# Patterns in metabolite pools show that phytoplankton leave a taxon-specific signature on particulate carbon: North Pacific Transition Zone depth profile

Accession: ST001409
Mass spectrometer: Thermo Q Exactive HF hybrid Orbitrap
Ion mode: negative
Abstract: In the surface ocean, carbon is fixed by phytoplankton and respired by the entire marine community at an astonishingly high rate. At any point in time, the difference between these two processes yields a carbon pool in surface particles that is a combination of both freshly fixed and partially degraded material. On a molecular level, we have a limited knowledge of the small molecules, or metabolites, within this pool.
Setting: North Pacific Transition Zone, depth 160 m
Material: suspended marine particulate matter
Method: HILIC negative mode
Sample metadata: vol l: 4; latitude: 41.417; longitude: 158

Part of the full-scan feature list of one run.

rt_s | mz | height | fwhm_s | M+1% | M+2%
1190 | 171.067 | 2.6e5 | 27 | - | -
1190 | 122.035 | 2.5e5 | 13 | - | -
1190 | 130.040 | 2.4e5 | 12 | - | -
1190 | 177.078 | 1.4e5 | 16 | - | -
1191 | 90.009 | 1.5e5 | 5 | - | -
1191 | 311.898 | 1.3e5 | 7 | - | -
1191 | 119.024 | 1.1e5 | 15 | - | -
1192 | 60.979 | 1.8e5 | 28 | - | -
1193 | 76.997 | 1.3e5 | 21 | - | -
1193 | 114.019 | 1.2e5 | 17 | - | -
1193 | 302.034 | 8.3e4 | 13 | - | -
1194 | 136.051 | 4.1e5 | 20 | - | -
1194 | 163.062 | 3.9e5 | 12 | - | -
1194 | 157.051 | 3.0e5 | 15 | - | -
1194 | 161.979 | 1.5e5 | 32 | - | -
1194 | 130.983 | 1.4e5 | 30 | - | -
1194 | 118.903 | 1.4e5 | 23 | - | -
1196 | 227.567 | 2.0e5 | 29 | - | -
1196 | 61.009 | 1.8e5 | 36 | - | -
1196 | 116.906 | 1.0e5 | 7 | - | -
1197 | 171.138 | 9.5e4 | 7 | - | -
1198 | 158.963 | 1.1e5 | 4 | - | -
1198 | 148.051 | 3.3e5 | 5 | - | -
1199 | 90.009 | 1.0e5 | 9 | - | -
1200 | 117.018 | 1.1e5 | 7 | - | -
1200 | 112.998 | 9.7e4 | 21 | - | -
1201 | 149.962 | 1.5e5 | 13 | - | -
1202 | 60.974 | 2.1e5 | 23 | - | -
1202 | 61.010 | 1.6e5 | 9 | - | -
1202 | 134.987 | 9.7e4 | 20 | - | -
1203 | 159.067 | 2.5e5 | 21 | - | -
1203 | 93.008 | 1.8e5 | 8 | - | -
1203 | 60.975 | 1.6e5 | 6 | - | -
1203 | 137.035 | 1.5e5 | 25 | - | -
1204 | 61.009 | 2.1e5 | 45 | - | -
1204 | 101.035 | 1.5e5 | 40 | - | -
1206 | 311.399 | 8.1e4 | 14 | - | -
1207 | 93.960 | 1.0e5 | 6 | - | -
1208 | 61.027 | 3.7e5 | 7 | - | -
1208 | 134.960 | 1.5e5 | 18 | - | -
